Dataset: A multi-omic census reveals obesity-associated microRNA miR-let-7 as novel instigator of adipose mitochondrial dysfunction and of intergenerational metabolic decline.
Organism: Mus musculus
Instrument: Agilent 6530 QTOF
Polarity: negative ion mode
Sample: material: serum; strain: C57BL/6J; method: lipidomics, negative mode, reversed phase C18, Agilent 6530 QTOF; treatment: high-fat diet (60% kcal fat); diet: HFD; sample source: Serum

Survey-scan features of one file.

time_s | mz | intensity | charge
162 | 671.268 | 2.4e3 | 1
162 | 479.319 | 1.4e3 | -
162 | 195.081 | 1.2e3 | -
163 | 709.020 | 1.5e3 | -
163 | 160.976 | 1.1e3 | -
163 | 283.265 | 2.9e3 | -
163 | 734.499 | 1.1e3 | -
163 | 101.935 | 1.1e3 | -
164 | 860.531 | 1.2e3 | 1
164 | 197.050 | 1.9e3 | -
164 | 497.289 | 1.5e3 | -
164 | 773.478 | 1.3e3 | -
165 | 319.231 | 1.4e3 | -
166 | 497.213 | 2.2e3 | -
166 | 847.235 | 1.3e3 | -
166 | 523.363 | 1.2e3 | -
166 | 771.251 | 1.1e3 | -
166 | 665.434 | 3.1e3 | -
166 | 441.252 | 1.6e3 | -
166 | 985.457 | 1.2e3 | 1
166 | 197.054 | 1.2e3 | -
167 | 683.230 | 3.4e3 | 1
167 | 827.464 | 3.3e3 | 1
167 | 375.213 | 2.1e3 | -
167 | 620.366 | 1.9e3 | -
167 | 473.263 | 1.8e3 | -
167 | 281.378 | 1.4e3 | -
167 | 822.481 | 1.3e3 | -
167 | 171.101 | 1.1e3 | -
167 | 823.514 | 1.1e3 | -
167 | 421.248 | 2.4e3 | -
167 | 903.453 | 1.9e3 | -
167 | 429.226 | 1.7e3 | -
167 | 657.440 | 1.7e3 | -
167 | 339.199 | 1.6e3 | -
167 | 666.428 | 1.6e3 | -
167 | 909.468 | 1.6e3 | 1
167 | 503.251 | 1.5e3 | -
167 | 931.676 | 1.4e3 | 1
167 | 197.967 | 1.3e3 | -
167 | 900.530 | 1.3e3 | -
167 | 1047.682 | 1.3e3 | 1
167 | 541.220 | 1.2e3 | -
167 | 555.259 | 1.1e3 | -
168 | 793.461 | 3.1e3 | 1
168 | 347.222 | 2.5e3 | 1
168 | 421.256 | 2.5e3 | -
168 | 689.249 | 2.4e3 | 1
168 | 459.215 | 2.4e3 | 1
168 | 965.677 | 2.3e3 | 1
168 | 1200.235 | 1.9e3 | 1
168 | 883.674 | 1.9e3 | 1
168 | 1038.738 | 1.6e3 | 1
168 | 740.502 | 1.6e3 | -
168 | 765.235 | 1.6e3 | 1
168 | 485.220 | 1.4e3 | -
168 | 657.434 | 1.3e3 | -
168 | 668.395 | 1.3e3 | -
168 | 830.624 | 1.3e3 | -
168 | 848.532 | 1.2e3 | 1
168 | 679.435 | 1.2e3 | -
168 | 823.498 | 1.2e3 | -
168 | 1041.664 | 1.1e3 | -
168 | 677.452 | 2.7e3 | 1
168 | 692.412 | 2.5e3 | 1
168 | 821.479 | 2.1e3 | -
168 | 412.212 | 2.1e3 | -
168 | 433.330 | 1.5e3 | -
168 | 760.511 | 1.4e3 | -
168 | 875.468 | 1.4e3 | 1
168 | 759.458 | 1.3e3 | -
168 | 621.359 | 1.2e3 | -
168 | 1013.667 | 1.2e3 | 1
168 | 430.157 | 1.2e3 | -
168 | 579.228 | 1.2e3 | -
169 | 573.243 | 3.4e3 | 1
169 | 463.209 | 3.1e3 | 1
169 | 769.461 | 2.4e3 | 1
169 | 325.189 | 1.4e3 | -
169 | 365.215 | 1.4e3 | -
169 | 401.133 | 1.3e3 | -
169 | 511.230 | 1.3e3 | -
169 | 395.224 | 1.2e3 | -
169 | 655.242 | 1.1e3 | -
169 | 386.323 | 2.7e3 | -
169 | 277.188 | 2.2e3 | -
169 | 415.301 | 2.1e3 | -
169 | 735.458 | 1.7e3 | -
169 | 469.262 | 1.5e3 | -
169 | 851.467 | 1.3e3 | -
169 | 416.220 | 1.2e3 | -
170 | 283.260 | 3.4e3 | -
170 | 439.228 | 2.8e3 | -
170 | 388.214 | 2.3e3 | -
170 | 155.002 | 1.4e3 | -
170 | 339.204 | 1.4e3 | -
170 | 631.247 | 1.4e3 | -
170 | 401.216 | 1.4e3 | -
170 | 253.033 | 1.3e3 | -
170 | 543.224 | 1.3e3 | -
170 | 304.379 | 1.9e3 | -
170 | 461.226 | 1.5e3 | -
170 | 202.035 | 1.1e3 | -
171 | 689.432 | 1.6e3 | -
171 | 729.455 | 1.5e3 | 1
171 | 239.097 | 1.5e3 | -
172 | 349.238 | 2.9e3 | 1
172 | 242.178 | 1.6e3 | -
172 | 779.498 | 1.2e3 | -
173 | 223.142 | 1.4e3 | -
173 | 138.022 | 1.3e3 | -
173 | 425.243 | 1.1e3 | -
173 | 423.151 | 2.0e3 | -
173 | 197.051 | 1.7e3 | -
173 | 415.306 | 1.6e3 | -
173 | 431.237 | 1.4e3 | -
173 | 430.160 | 1.2e3 | -
174 | 171.137 | 1.2e3 | -
174 | 155.003 | 1.5e3 | -
174 | 101.935 | 1.1e3 | -
175 | 130.945 | 1.6e3 | -
175 | 300.011 | 1.5e3 | -
175 | 847.543 | 1.1e3 | 1
175 | 422.144 | 1.6e3 | -
176 | 636.424 | 1.4e3 | -
176 | 508.353 | 1.8e3 | -
176 | 291.012 | 1.6e3 | -
176 | 541.373 | 1.4e3 | -
176 | 401.134 | 1.4e3 | -
176 | 709.019 | 1.2e3 | -
177 | 551.033 | 2.0e3 | -
177 | 633.034 | 1.3e3 | -
178 | 239.099 | 1.7e3 | -
178 | 335.035 | 1.4e3 | -
178 | 209.007 | 1.3e3 | -
178 | 687.420 | 1.3e3 | -
178 | 624.392 | 1.2e3 | -
179 | 217.121 | 1.7e3 | -
179 | 283.036 | 1.6e3 | -
179 | 311.168 | 1.3e3 | -
179 | 276.994 | 2.9e3 | -
179 | 305.219 | 2.2e3 | -
179 | 606.402 | 2.0e3 | -
179 | 325.185 | 1.2e3 | -
180 | 685.432 | 1.7e3 | 1
180 | 767.438 | 1.1e3 | -
180 | 557.454 | 1.3e3 | -
181 | 239.095 | 2.0e3 | -
181 | 277.189 | 1.9e3 | -
181 | 401.139 | 1.7e3 | -
181 | 735.468 | 1.5e3 | -
181 | 253.032 | 1.5e3 | -
181 | 359.004 | 1.4e3 | -
181 | 639.455 | 1.4e3 | -
181 | 803.507 | 1.3e3 | -
181 | 393.266 | 1.1e3 | -
181 | 569.229 | 1.1e3 | -
181 | 313.193 | 2.9e3 | -
181 | 224.026 | 2.7e3 | -
181 | 473.212 | 2.5e3 | 1
181 | 493.256 | 2.4e3 | 1
181 | 937.454 | 1.8e3 | -
181 | 555.217 | 1.4e3 | -
181 | 352.222 | 1.4e3 | -
181 | 642.426 | 1.1e3 | -
182 | 855.455 | 3.3e3 | -
182 | 435.213 | 2.7e3 | 1
182 | 397.242 | 2.3e3 | -
182 | 811.675 | 2.1e3 | 1
182 | 1176.235 | 2.0e3 | 1
182 | 487.230 | 1.8e3 | -
182 | 531.253 | 1.6e3 | -
182 | 689.469 | 1.5e3 | -
182 | 597.369 | 1.5e3 | -
182 | 417.230 | 1.3e3 | -
182 | 653.217 | 1.2e3 | -
182 | 1019.456 | 1.2e3 | -
182 | 513.378 | 1.1e3 | -
182 | 1057.685 | 1.1e3 | 1
182 | 435.216 | 2.9e3 | 1
182 | 861.469 | 2.8e3 | -
182 | 351.226 | 2.6e3 | -
182 | 116.974 | 2.6e3 | -
182 | 893.680 | 2.2e3 | 1
182 | 517.217 | 2.0e3 | -
182 | 422.135 | 2.0e3 | -
182 | 609.443 | 1.9e3 | -
182 | 747.251 | 1.8e3 | 1
182 | 660.232 | 1.8e3 | -
182 | 975.682 | 1.8e3 | 1
182 | 1051.669 | 1.8e3 | 1
182 | 596.367 | 1.8e3 | -
182 | 155.002 | 1.6e3 | -
182 | 340.126 | 1.5e3 | -
182 | 969.662 | 1.4e3 | -
182 | 713.442 | 1.3e3 | 1
182 | 395.202 | 1.3e3 | -
182 | 599.222 | 1.2e3 | -
182 | 631.432 | 1.2e3 | -
183 | 741.234 | 2.2e3 | 1
